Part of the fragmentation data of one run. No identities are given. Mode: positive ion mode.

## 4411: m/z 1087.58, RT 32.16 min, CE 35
725.12,100.0
581.40,82.9
423.38,72.7
566.97,46.4
726.17,44.6
742.95,38.5
582.45,34.3
923.06,26.2
424.48,21.6
599.40,18.2
405.41,17.8
924.11,16.6
568.21,15.6
743.96,14.4
760.88,14.0
727.20,10.0
406.36,9.4
585.05,7.6

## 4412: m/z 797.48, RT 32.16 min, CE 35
599.26,100.0
441.28,71.8
423.36,64.3
581.39,24.5
405.47,15.8
616.97,12.9
424.46,6.9
247.24,5.9
442.38,5.1
600.31,5.0

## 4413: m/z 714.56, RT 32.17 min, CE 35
696.36,100.0
534.35,19.3

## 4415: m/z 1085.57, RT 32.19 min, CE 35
581.35,100.0
725.23,95.8
423.41,79.4
566.96,63.4
923.06,25.0
405.32,24.7
743.13,24.0
599.36,20.8
760.92,10.2
548.99,7.2
584.94,6.9
441.36,5.8
500.72,4.8
365.34,4.7

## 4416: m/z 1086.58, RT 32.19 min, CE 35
725.17,100.0
581.38,97.2
423.39,74.5
567.10,40.2
743.03,31.0
923.14,24.8
582.31,23.4
599.30,22.4
726.18,21.1
405.33,20.9
424.38,14.6
760.81,13.2
568.13,12.7
584.57,8.7
924.19,7.2
566.41,6.7
600.33,5.8
441.38,5.8

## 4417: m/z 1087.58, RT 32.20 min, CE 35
725.14,100.0
581.41,80.2
423.35,71.1
567.04,54.7
743.08,39.5
582.36,35.7
726.22,30.6
923.21,25.1
405.31,22.3
424.49,21.7
599.24,18.4
568.05,13.7
743.99,13.3
584.85,12.1
549.13,11.7
924.12,10.9
600.32,8.5
406.49,8.0

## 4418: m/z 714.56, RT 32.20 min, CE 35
696.35,100.0
534.43,17.1

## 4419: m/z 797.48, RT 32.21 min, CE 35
599.25,100.0
423.32,70.5
441.25,58.2
581.35,32.3
405.42,15.1
600.40,12.4
616.99,12.1
424.49,7.7
442.25,5.0
768.27,4.4
406.37,4.2
582.44,4.0

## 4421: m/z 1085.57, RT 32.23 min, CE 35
581.36,100.0
423.33,90.1
725.20,82.6
742.99,38.1
599.41,26.1
567.04,24.6
923.07,23.0
405.46,21.9
441.43,8.3
585.22,8.2
549.15,5.8
617.12,5.4
584.48,5.0
724.56,5.0
365.47,4.1

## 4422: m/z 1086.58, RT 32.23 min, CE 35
725.12,100.0
581.34,91.5
423.29,68.2
567.04,61.4
743.00,40.8
923.08,28.0
599.42,23.7
582.34,23.0
405.53,22.3
726.11,21.0
424.37,20.1
584.93,11.3
760.88,10.7
549.09,8.5
744.15,7.6
568.09,6.7
924.18,6.3
365.38,5.9

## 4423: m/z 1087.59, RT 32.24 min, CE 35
725.12,100.0
581.37,79.4
423.36,61.5
742.94,44.4
567.16,43.9
726.19,34.6
582.38,30.2
923.10,19.3
424.37,18.7
405.43,17.4
584.86,14.8
743.90,12.1
600.40,11.1
568.19,10.6
599.26,9.8
566.50,8.5
761.00,8.4
924.16,7.4

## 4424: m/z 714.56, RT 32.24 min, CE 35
696.39,100.0
534.45,14.6
573.44,4.1

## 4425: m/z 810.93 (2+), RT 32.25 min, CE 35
736.45,100.0
680.14,95.7
737.13,89.6
1164.65,35.2
666.10,32.0
722.69,29.3
788.12,25.6
681.04,24.7
1165.67,17.6
1221.62,14.7
727.94,14.6
1065.57,13.6
1222.66,11.0
793.27,10.1
738.05,10.1
667.01,8.5
1066.56,8.2
1166.68,7.1

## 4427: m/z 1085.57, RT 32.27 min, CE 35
581.29,100.0
725.09,99.6
423.41,72.9
566.93,47.1
742.98,37.7
405.45,25.8
923.12,21.3
599.23,19.7
584.98,11.7
761.00,11.2
441.16,9.3
365.38,6.1
549.19,5.1
939.14,4.4

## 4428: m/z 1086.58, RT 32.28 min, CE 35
581.35,100.0
725.15,98.6
423.36,78.3
567.15,51.6
742.98,42.2
726.22,24.2
405.37,21.3
582.32,20.8
424.41,18.1
923.23,18.1
599.45,16.4
760.90,9.3
584.63,8.1
600.38,7.6
549.14,7.4
568.29,7.0
922.40,7.0
924.12,6.6

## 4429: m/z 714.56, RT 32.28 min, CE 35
696.35,100.0
534.37,16.6

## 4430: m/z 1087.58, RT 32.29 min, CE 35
725.21,100.0
581.37,99.6
423.38,78.8
566.99,62.5
742.92,48.6
726.18,46.5
582.46,38.4
923.09,29.9
424.44,27.8
405.47,19.8
599.39,18.3
584.94,16.2
744.00,15.3
568.14,15.1
760.80,14.6
724.60,11.6
924.08,10.9
441.31,9.9

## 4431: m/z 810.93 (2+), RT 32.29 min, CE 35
736.36,100.0
680.08,99.2
737.17,94.5
1164.61,28.4
722.72,23.3
788.14,18.8
1165.56,18.8
666.10,18.7
681.17,15.4
1221.69,14.4
1065.48,11.3
1066.58,9.9
793.27,9.6
1222.65,8.5
788.98,8.4
667.07,8.0
994.52,7.6
727.70,7.6

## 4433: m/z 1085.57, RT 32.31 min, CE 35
581.40,100.0
423.42,85.0
725.07,72.2
567.01,36.8
742.92,28.5
599.22,27.0
923.07,26.2
405.50,24.2
584.99,8.2
441.37,6.4
365.29,5.4
939.36,4.5
549.02,4.3

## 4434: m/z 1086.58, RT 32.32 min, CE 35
581.31,100.0
725.10,96.3
423.39,79.1
566.98,46.6
742.93,32.6
582.45,29.0
726.15,26.0
405.43,24.1
599.35,20.3
923.04,18.2
424.51,17.3
568.13,12.8
761.03,10.9
584.93,10.2
939.26,7.6
441.29,7.4
365.40,5.8
600.40,5.4

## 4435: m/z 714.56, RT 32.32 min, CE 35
696.40,100.0
534.40,15.2

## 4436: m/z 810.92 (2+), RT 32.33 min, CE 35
680.06,100.0
736.40,91.1
737.09,89.4
788.12,30.2
1164.60,29.3
666.07,28.9
722.65,22.3
681.18,20.1
1165.63,18.8
1221.63,15.0
1065.51,13.6
793.25,12.4
727.69,9.4
1222.68,9.4
738.03,8.9
1066.52,7.7
994.54,7.5
789.06,7.3

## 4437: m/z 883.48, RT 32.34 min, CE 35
599.34,100.0
423.41,80.4
441.38,53.6
617.08,47.2
581.39,27.9
598.72,16.5
407.18,15.4
847.03,14.9
634.97,12.6
405.22,11.9
406.57,9.9
829.35,7.0
689.31,6.8
389.02,6.6
688.48,5.6
821.12,5.4
671.18,5.2
458.84,4.8

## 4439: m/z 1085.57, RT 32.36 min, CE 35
581.37,100.0
725.06,87.7
423.42,76.6
743.11,37.3
566.99,36.4
599.52,18.4
939.20,16.2
923.08,16.1
405.52,12.7
441.34,9.3
549.04,9.0
365.45,7.8
760.67,7.1
723.36,6.1
726.18,5.5
585.00,4.7

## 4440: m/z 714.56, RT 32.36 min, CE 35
696.38,100.0
534.50,16.4

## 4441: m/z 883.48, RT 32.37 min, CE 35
599.30,100.0
423.33,67.1
441.44,56.8
617.00,51.5
581.28,25.0
407.06,17.5
405.32,14.4
847.07,11.0
635.15,9.4
424.49,9.1
365.28,8.3
389.05,5.6
406.31,5.1
598.63,5.0
671.51,4.9

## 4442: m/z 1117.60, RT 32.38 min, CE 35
581.46,100.0
423.40,80.8
971.17,55.3
599.42,24.1
617.12,19.9
598.73,12.2
405.47,10.9
791.03,9.2
525.12,9.1
701.30,8.9
683.39,8.1
970.39,6.3
763.02,5.3
778.85,4.6
551.49,4.5
421.51,4.4
718.87,4.0

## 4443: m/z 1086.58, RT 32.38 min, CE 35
581.42,100.0
725.13,88.2
423.36,77.1
743.07,47.7
566.92,46.8
582.44,31.8
726.22,26.9
599.34,24.4
923.20,23.3
549.00,18.4
405.35,16.6
939.34,11.9
424.47,11.7
585.06,11.7
567.85,11.6
744.22,8.1
924.13,6.6
761.11,6.4

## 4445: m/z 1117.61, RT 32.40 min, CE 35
581.33,100.0
423.44,99.8
971.09,85.2
599.17,44.5
405.48,32.1
617.26,15.9
683.38,12.1
365.30,9.4
507.36,7.3
525.37,7.2
441.03,6.6
586.79,4.6
779.37,4.6
778.74,4.5
700.66,4.3

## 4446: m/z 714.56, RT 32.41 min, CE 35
696.35,100.0
534.33,14.0

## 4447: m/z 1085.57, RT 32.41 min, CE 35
581.40,100.0
423.30,70.7
725.07,60.4
566.94,28.1
743.16,19.3
599.24,18.5
584.77,12.2
923.27,10.8
405.40,10.0
617.21,8.8
441.23,7.5
938.80,6.4
600.44,4.9
585.41,4.4
938.01,4.4
353.39,4.4
582.36,4.4
563.69,4.3

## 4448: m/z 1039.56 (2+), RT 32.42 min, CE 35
423.36,100.0
581.38,82.1
906.99,54.0
567.16,47.5
725.03,38.5
743.24,28.3
599.27,28.1
973.19,25.0
761.09,20.9
920.00,13.4
585.04,11.5
889.27,11.3
616.99,11.1
365.48,10.6
972.27,9.5
731.21,8.1
934.86,7.2
948.35,6.8

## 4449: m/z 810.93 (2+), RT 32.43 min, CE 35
736.64,100.0
680.08,60.9
788.19,20.3
1164.66,19.8
737.61,18.8
722.68,14.7
680.96,14.1
665.83,10.6
1165.66,10.3
793.34,8.2
727.68,8.1
1065.65,8.0
1221.65,7.6
666.46,7.1
1222.63,6.5
723.59,5.3
1166.75,4.1

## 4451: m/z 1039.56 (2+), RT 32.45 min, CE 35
581.40,100.0
423.49,96.1
973.09,76.7
725.38,75.7
567.05,74.2
906.96,51.3
742.93,45.3
760.92,33.8
730.59,33.0
889.09,32.6
584.84,30.1
617.07,23.4
724.78,22.7
972.44,20.3
891.31,18.9
441.43,18.8
713.31,17.4
964.02,16.2

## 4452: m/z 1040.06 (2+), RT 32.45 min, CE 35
581.37,100.0
725.14,97.9
423.34,91.2
731.08,64.6
585.01,49.6
972.92,44.6
743.12,42.7
760.87,42.1
567.09,38.7
907.14,30.6
405.50,29.3
742.52,26.8
893.13,23.6
599.42,21.8
617.23,18.1
440.96,17.2
713.25,11.8
964.04,11.1

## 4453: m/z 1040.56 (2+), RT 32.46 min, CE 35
742.90,100.0
423.44,97.9
725.25,78.2
581.38,76.3
567.04,62.6
731.03,46.8
907.26,46.8
761.01,46.6
585.16,42.4
599.38,27.9
617.34,27.8
888.94,26.4
972.92,24.5
893.01,21.8
441.29,21.6
405.48,13.6
973.78,12.7
424.52,12.2

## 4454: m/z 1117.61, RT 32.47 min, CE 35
423.41,100.0
581.32,85.3
971.14,72.8
405.47,31.5
598.80,25.2
683.42,19.1
778.99,13.1
599.50,12.3
790.57,9.8
525.33,8.8
744.52,7.6
700.96,6.1
365.26,5.9
421.53,5.6
543.10,4.9
513.24,4.9
906.29,4.5
762.94,4.2

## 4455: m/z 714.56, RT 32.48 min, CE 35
696.36,100.0
534.45,15.6
573.55,4.3

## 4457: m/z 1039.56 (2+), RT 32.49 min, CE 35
972.92,100.0
581.39,93.8
423.42,88.8
567.12,86.7
584.95,63.4
742.83,53.8
405.41,53.2
760.79,48.9
725.09,48.4
965.54,31.2
617.09,29.6
730.84,27.7
907.00,26.3
713.21,20.1
441.50,19.6
888.93,16.0
934.18,14.3
599.37,13.8

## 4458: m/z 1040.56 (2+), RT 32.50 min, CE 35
423.38,100.0
725.13,81.5
743.02,78.9
906.91,62.6
581.38,61.6
567.06,45.1
972.82,39.8
761.10,39.6
584.91,36.5
599.39,30.2
617.21,23.8
730.67,23.7
893.07,22.5
405.51,20.3
973.50,19.9
441.46,17.9
760.31,16.4
752.39,14.9

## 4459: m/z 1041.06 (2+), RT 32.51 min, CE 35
423.38,100.0
743.00,88.7
725.18,77.4
581.36,68.9
907.01,57.4
760.99,56.0
567.12,55.6
584.94,46.9
731.08,40.4
599.30,36.5
973.17,34.9
617.20,32.2
761.97,31.2
743.95,26.6
752.42,26.4
726.22,24.4
441.39,24.1
888.97,24.0

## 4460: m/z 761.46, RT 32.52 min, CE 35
725.24,100.0
581.49,61.1
598.93,47.0
423.37,45.6
405.43,22.7
743.30,19.8
617.02,18.8
585.27,14.6
673.48,13.5
600.21,13.1
271.48,10.4
745.15,10.4
599.57,8.7
393.14,7.2
309.48,6.0
320.73,5.5
255.37,5.4
350.68,5.3

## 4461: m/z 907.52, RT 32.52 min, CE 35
423.43,100.0
725.29,76.1
581.52,74.1
566.94,55.5
743.24,34.7
441.30,24.7
742.51,23.8
584.50,22.0
724.63,21.7
405.52,21.4
880.46,15.6
585.28,15.1
580.85,14.6
617.08,12.9
424.34,11.4
713.21,11.2
323.13,9.3
889.17,8.9

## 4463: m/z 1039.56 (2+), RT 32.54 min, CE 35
423.29,100.0
725.25,66.3
742.99,65.9
581.39,51.6
972.93,46.5
585.20,38.1
731.08,35.0
567.04,32.3
907.14,32.1
760.80,27.8
405.25,25.1
599.24,23.0
441.15,21.6
888.83,16.1
617.20,16.0
584.59,12.3
664.61,10.6
365.13,10.0

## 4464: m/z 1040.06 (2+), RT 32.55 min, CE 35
423.42,100.0
581.39,72.4
725.26,69.5
743.08,42.2
761.06,39.2
566.90,39.0
907.12,33.3
972.76,29.1
405.55,28.1
585.12,25.3
599.40,22.9
731.00,19.5
742.43,18.3
617.25,10.0
892.59,9.8
752.25,9.8
713.18,8.5
441.18,8.2

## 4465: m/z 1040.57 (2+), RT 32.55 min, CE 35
725.15,100.0
423.41,96.8
581.36,72.2
567.00,68.2
743.16,68.0
760.88,59.5
731.09,56.2
907.05,53.8
973.02,44.4
585.01,43.4
441.32,26.1
599.16,26.1
752.23,22.2
888.89,19.3
617.31,18.3
405.37,17.6
893.14,16.5
582.48,16.1

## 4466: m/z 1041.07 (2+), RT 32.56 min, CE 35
725.14,100.0
742.94,84.4
423.45,82.8
906.99,63.2
760.93,59.1
581.39,57.1
567.05,51.3
973.01,46.9
584.93,46.0
731.12,45.0
405.37,29.4
441.29,27.1
599.15,27.0
892.85,25.8
617.14,25.0
726.30,20.8
424.32,20.4
973.82,16.8

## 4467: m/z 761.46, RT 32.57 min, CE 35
725.16,100.0
423.32,68.9
581.43,61.4
599.37,28.9
567.14,16.0
585.04,14.9
405.38,14.7
365.42,12.3
725.95,12.0
730.81,10.4
743.07,8.3
311.37,7.6
589.48,7.2
616.57,6.7
237.16,6.7
617.31,5.9
662.75,5.4
403.56,5.2

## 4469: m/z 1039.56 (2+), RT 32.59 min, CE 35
581.33,100.0
423.37,96.3
725.15,77.4
566.96,63.7
972.83,44.3
743.09,41.7
731.09,37.2
405.47,33.1
585.00,29.5
906.72,26.8
907.38,21.3
599.28,18.9
617.07,18.9
761.30,16.2
752.34,16.1
888.87,16.0
742.16,15.2
441.48,13.7

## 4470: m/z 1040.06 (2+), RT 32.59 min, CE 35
423.36,100.0
742.85,88.9
581.32,86.1
725.01,85.3
567.11,76.7
973.08,57.7
906.93,42.0
585.14,40.2
599.26,31.3
617.18,30.3
405.46,27.1
760.69,26.2
893.22,25.9
441.17,24.0
731.24,22.0
761.34,20.3
965.57,15.3
664.30,14.5

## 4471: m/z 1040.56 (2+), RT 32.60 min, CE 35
423.31,100.0
725.18,84.1
581.31,77.3
567.06,73.6
906.88,67.9
742.69,56.0
743.32,56.0
973.10,49.8
760.94,47.9
584.90,44.9
731.12,41.4
405.35,28.5
441.28,26.2
599.51,22.8
598.90,17.7
893.22,16.1
617.23,14.3
549.09,14.0

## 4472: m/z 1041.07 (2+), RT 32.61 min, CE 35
725.15,100.0
423.41,91.0
743.12,82.9
581.32,69.6
567.04,52.1
907.08,47.5
760.95,41.8
973.75,37.4
972.79,36.5
584.88,33.4
731.28,25.3
730.63,23.0
441.32,22.0
405.48,21.1
893.10,20.9
761.91,20.5
907.99,20.0
424.48,19.6

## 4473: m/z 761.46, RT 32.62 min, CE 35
725.19,100.0
581.32,53.8
567.01,31.2
423.60,25.3
405.44,20.5
585.31,16.3
741.80,16.1
743.38,15.1
719.94,13.5
598.77,12.4
571.67,10.6
365.58,8.4
345.44,7.8
445.35,7.8
599.59,7.7
617.48,7.5
267.27,7.2
537.52,6.8

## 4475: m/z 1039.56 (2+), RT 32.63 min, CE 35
423.32,100.0
972.91,45.0
566.96,41.9
725.20,35.2
742.62,32.7
743.24,27.6
760.94,24.5
581.31,20.2
731.01,18.8
584.98,16.6
617.10,16.4
405.45,12.4
906.86,10.7
972.01,9.1
545.86,8.6
874.01,8.5
441.23,8.2
907.49,8.1

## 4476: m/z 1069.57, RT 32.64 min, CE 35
923.09,100.0
423.39,89.8
725.14,74.2
581.38,66.3
567.12,39.7
742.97,32.2
405.41,19.6
599.34,13.7
584.90,11.6
760.91,9.6
731.15,9.3
566.44,6.4
441.35,5.8
365.29,5.6
549.30,4.5
617.29,4.2
742.34,4.2

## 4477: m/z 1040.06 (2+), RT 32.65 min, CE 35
423.43,100.0
581.40,97.9
743.04,95.4
567.06,83.1
725.24,78.8
731.05,58.4
972.77,41.5
760.68,41.5
584.95,39.0
405.35,28.8
599.28,27.6
907.06,24.1
441.16,22.9
617.14,18.3
761.40,16.5
1013.11,15.6
724.38,14.6
975.68,12.3

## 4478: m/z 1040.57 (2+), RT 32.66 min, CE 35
725.14,100.0
581.50,98.2
423.44,95.7
742.90,65.5
566.97,61.7
585.09,50.1
731.09,34.0
760.89,32.3
599.27,30.9
617.20,29.1
906.59,24.6
405.28,24.2
441.43,19.0
726.09,18.3
889.01,16.7
833.91,16.1
568.13,14.2
907.47,13.7

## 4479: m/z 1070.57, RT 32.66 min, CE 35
923.07,100.0
725.19,83.0
423.34,65.1
581.35,53.1
566.94,46.3
743.03,34.1
584.95,18.8
924.14,18.6
405.36,15.7
726.28,13.0
731.08,12.0
582.35,11.9
424.41,10.0
599.44,9.6
567.95,6.4
441.30,6.2
761.08,5.4
922.46,5.0

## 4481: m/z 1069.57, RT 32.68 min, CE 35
923.11,100.0
725.20,80.5
423.46,72.3
581.45,70.0
567.02,52.1
742.89,37.2
405.44,23.0
585.09,16.0
730.98,14.5
599.50,12.7
760.83,9.2
441.24,8.6
549.10,5.3

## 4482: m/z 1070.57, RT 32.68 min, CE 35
923.19,100.0
423.36,66.7
725.15,61.5
581.39,59.5
567.06,51.4
742.93,37.8
924.29,17.5
726.33,15.0
424.42,14.6
405.38,14.1
582.43,12.4
585.17,10.4
731.01,9.7
599.31,8.8
441.36,8.4
568.27,6.2
760.67,5.8
584.52,5.2

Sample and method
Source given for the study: Glycine max
Instrument: LTQ-FT (Thermo Fisher Scientific)
Run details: organism: Glycine max; cultivar: Kamogawashichiri; tissue: green seed
Project: Comparison of seed metabolites among soybean varieties
Repository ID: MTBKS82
